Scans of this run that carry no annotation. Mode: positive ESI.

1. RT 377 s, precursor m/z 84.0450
56.0502 (22)
71.0220 (1)
84.0449 (100)

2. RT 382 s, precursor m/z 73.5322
51.9347 (13)
55.4606 (12)
56.0502 (100)
57.0343 (26)
58.2401 (15)
61.2173 (15)
71.5580 (25)

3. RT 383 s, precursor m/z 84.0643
56.0502 (100)
59.0746 (6)
70.8976 (25)

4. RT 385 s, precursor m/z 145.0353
60.9872 (4)
62.9297 (11)
78.9976 (6)
84.9601 (3)
97.0080 (15)
104.0086 (5)
120.0236 (3)
121.9662 (24)
122.0193 (100)
140.0298 (2)
145.0353 (25)

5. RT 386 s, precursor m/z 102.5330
56.9655 (100)
70.0132 (11)
79.0184 (48)
88.0237 (22)

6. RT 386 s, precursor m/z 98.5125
56.9655 (100)
57.0455 (2)
70.0659 (4)

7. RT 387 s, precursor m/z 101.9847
56.9655 (100)
70.0130 (10)
79.0184 (41)
88.0235 (26)

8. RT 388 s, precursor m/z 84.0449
56.0502 (23)
84.0448 (100)

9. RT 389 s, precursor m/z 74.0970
56.0502 (16)
57.0342 (8)
57.0706 (1)
61.0794 (1)
65.9288 (1)
74.0970 (100)

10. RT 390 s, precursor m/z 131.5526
69.0705 (4)
78.9977 (6)
80.9932 (3)
86.0968 (90)
97.0081 (12)
99.0036 (48)
104.0088 (3)
122.0193 (100)

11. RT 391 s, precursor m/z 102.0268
56.9655 (100)
70.0132 (12)
79.0184 (42)
88.0235 (20)

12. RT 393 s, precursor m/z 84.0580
56.0502 (70)
84.0559 (100)

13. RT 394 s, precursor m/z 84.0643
56.0502 (100)
70.8963 (13)

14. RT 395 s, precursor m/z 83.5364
55.0549 (14)
56.0502 (100)
66.1553 (8)

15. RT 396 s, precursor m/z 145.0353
60.9872 (5)
62.9297 (15)
78.9976 (7)
84.9601 (4)
97.0078 (12)
103.9560 (4)
104.0091 (4)
121.9663 (33)
122.0193 (100)
140.0299 (4)
145.0352 (27)

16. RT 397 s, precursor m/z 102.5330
56.9655 (100)
70.0131 (12)
71.8914 (2)
79.0184 (44)
88.0235 (23)

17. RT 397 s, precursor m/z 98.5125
56.9655 (100)
57.0453 (2)

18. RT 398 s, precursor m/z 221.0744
56.9655 (2)
90.9770 (100)
105.0340 (3)
161.0961 (2)
174.9846 (29)
179.9896 (3)
198.0009 (16)
216.1640 (2)

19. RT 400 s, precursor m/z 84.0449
54.0643 (1)
56.0502 (19)
57.0707 (2)
84.0448 (100)

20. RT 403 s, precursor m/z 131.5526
69.0704 (4)
78.9976 (3)
80.9931 (2)
86.0969 (100)
97.0078 (13)
99.0037 (42)
104.0089 (3)
120.0235 (2)
122.0194 (92)

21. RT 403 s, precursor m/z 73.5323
56.0501 (100)
57.0342 (27)
57.0638 (13)

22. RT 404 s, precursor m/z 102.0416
56.9655 (100)
70.0132 (11)
79.0184 (48)
88.0235 (22)

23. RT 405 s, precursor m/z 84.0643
56.0502 (100)

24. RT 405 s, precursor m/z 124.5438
83.0608 (100)
84.0448 (12)
84.0560 (25)
107.0606 (31)

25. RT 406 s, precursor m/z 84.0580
56.0501 (58)
64.0805 (4)
84.0560 (100)

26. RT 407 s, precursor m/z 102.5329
56.9655 (100)
70.0133 (10)
70.9868 (6)
79.0184 (32)
88.0235 (21)

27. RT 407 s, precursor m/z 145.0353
60.9871 (4)
62.9297 (21)
78.9974 (7)
97.0079 (15)
103.9558 (5)
104.0089 (4)
121.9662 (41)
122.0193 (100)
145.0351 (24)

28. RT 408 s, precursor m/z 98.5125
56.0502 (2)
56.9655 (100)
57.0454 (3)
70.0653 (3)

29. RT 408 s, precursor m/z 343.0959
56.9655 (71)
105.0336 (13)
129.0224 (17)
131.0378 (22)
147.0327 (18)
149.0484 (44)
163.0750 (8)
167.0591 (7)
172.0643 (8)
179.0016 (4)
181.0170 (12)
197.0120 (33)
215.0234 (7)
235.0634 (13)
253.0741 (81)
261.0408 (4)
271.0848 (40)
276.0901 (22)
279.0536 (56)
297.0639 (100)
302.0691 (31)
320.0795 (22)

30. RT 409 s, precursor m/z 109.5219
69.0453 (5)
72.9377 (5)
77.9991 (13)
86.0069 (3)
87.0044 (100)
90.9484 (3)
96.0097 (13)
98.0137 (4)

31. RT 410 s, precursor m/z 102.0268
56.9655 (100)
70.0130 (10)
79.0184 (49)
88.0235 (18)

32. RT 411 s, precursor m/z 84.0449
56.0502 (17)
84.0448 (100)

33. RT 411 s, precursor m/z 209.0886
56.9655 (9)
57.0704 (3)
84.9601 (100)
85.9635 (16)
94.9767 (2)
102.9705 (13)
113.0951 (2)
120.9814 (2)
125.9862 (14)
126.9899 (4)
143.9968 (13)
145.0006 (4)
167.0124 (4)
168.0159 (2)

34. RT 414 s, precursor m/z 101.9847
56.9655 (100)
70.0130 (11)
79.0184 (49)
88.0236 (26)

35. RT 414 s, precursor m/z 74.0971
56.0502 (14)
57.0341 (8)
57.0705 (2)
70.3559 (6)
74.0970 (100)

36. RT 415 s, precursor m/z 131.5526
60.9871 (3)
69.0705 (4)
78.9977 (3)
86.0968 (100)
97.0079 (4)
99.0036 (34)
122.0193 (78)

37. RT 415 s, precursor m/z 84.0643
56.0502 (100)

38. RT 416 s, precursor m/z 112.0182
56.9656 (31)
68.0081 (13)
70.8965 (14)
77.0134 (32)
89.0023 (100)
98.0076 (53)
112.0182 (12)

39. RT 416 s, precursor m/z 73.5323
53.0297 (16)
56.0502 (100)
57.0342 (24)
57.2500 (17)
69.9129 (62)
69.9170 (68)

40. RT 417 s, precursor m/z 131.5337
60.9872 (2)
69.0706 (2)
86.0969 (100)
97.0077 (3)
99.0038 (30)
120.9330 (2)
122.0193 (64)

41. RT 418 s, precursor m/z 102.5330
56.9655 (100)
70.0133 (11)
70.9847 (3)
70.9883 (3)
79.0183 (40)
88.0237 (12)

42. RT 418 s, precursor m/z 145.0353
60.9873 (3)
62.9297 (32)
78.9974 (6)
84.9600 (3)
97.0078 (11)
103.9558 (10)
104.0090 (2)
121.9662 (67)
122.0194 (100)
145.0352 (24)

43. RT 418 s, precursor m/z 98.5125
56.9655 (100)
57.0454 (8)
70.0657 (3)

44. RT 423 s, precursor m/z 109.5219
69.0453 (4)
72.9376 (4)
77.9992 (11)
86.0067 (4)
87.0044 (100)
90.9481 (3)
96.0097 (14)
98.0139 (3)

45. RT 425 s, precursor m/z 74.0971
51.0439 (1)
56.0502 (12)
57.0341 (5)
57.0708 (1)
74.0970 (100)

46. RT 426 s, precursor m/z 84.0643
56.0502 (100)
69.9000 (7)
71.0016 (31)

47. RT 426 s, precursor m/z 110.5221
56.9655 (9)
60.0450 (5)
69.0453 (8)
70.0658 (3)
72.9376 (7)
77.9991 (11)
83.0608 (3)
87.0045 (100)
88.0047 (19)
88.0235 (9)
90.9482 (5)
96.0096 (13)
97.0098 (13)
99.0139 (5)

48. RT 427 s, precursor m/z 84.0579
56.0502 (66)
84.0560 (100)

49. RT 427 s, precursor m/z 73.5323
56.0502 (100)
60.4917 (18)

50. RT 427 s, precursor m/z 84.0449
56.0502 (19)
76.8936 (1)
84.0448 (100)

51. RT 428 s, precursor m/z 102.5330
56.9655 (100)
70.0132 (11)
79.0184 (42)
88.0235 (23)

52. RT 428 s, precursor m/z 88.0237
61.9168 (6)
70.0657 (100)

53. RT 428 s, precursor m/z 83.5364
55.0550 (10)
56.0502 (100)
70.0268 (18)
70.0305 (57)

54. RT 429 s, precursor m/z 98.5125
56.9655 (100)
57.0455 (4)
70.0657 (2)
70.9854 (4)
70.9887 (2)
71.0496 (2)

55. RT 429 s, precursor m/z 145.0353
60.9872 (4)
62.9297 (42)
78.9976 (3)
84.9602 (4)
97.0080 (12)
103.9557 (13)
120.0236 (3)
121.9662 (100)
122.0193 (98)
140.0299 (2)
145.0354 (21)

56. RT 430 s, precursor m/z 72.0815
55.0186 (3)
55.0550 (33)
57.0581 (7)
70.2950 (11)
72.0813 (100)

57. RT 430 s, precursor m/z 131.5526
69.0705 (4)
86.0968 (100)
97.0084 (3)
99.0035 (22)
122.0193 (41)

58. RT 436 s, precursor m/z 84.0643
53.0417 (6)
56.0501 (100)
74.9062 (6)

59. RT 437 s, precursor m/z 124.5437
83.0608 (100)
84.0449 (14)
84.0560 (26)
107.0607 (31)

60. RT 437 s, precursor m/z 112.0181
56.9655 (11)
61.0403 (5)
68.0082 (6)
77.0133 (36)
79.9967 (6)
89.0023 (100)
98.0076 (64)
100.0121 (8)
100.0293 (7)
107.0125 (9)
112.0180 (22)

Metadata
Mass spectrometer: Q Exactive Plus
Material: backyard soil
Setting: city: Ladera Ranch
Extract: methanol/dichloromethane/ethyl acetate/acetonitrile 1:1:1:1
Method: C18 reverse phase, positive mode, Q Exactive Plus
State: CA
Data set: Universtiy of Oklahoma USA soils 2019
Tags: soil, citizen science
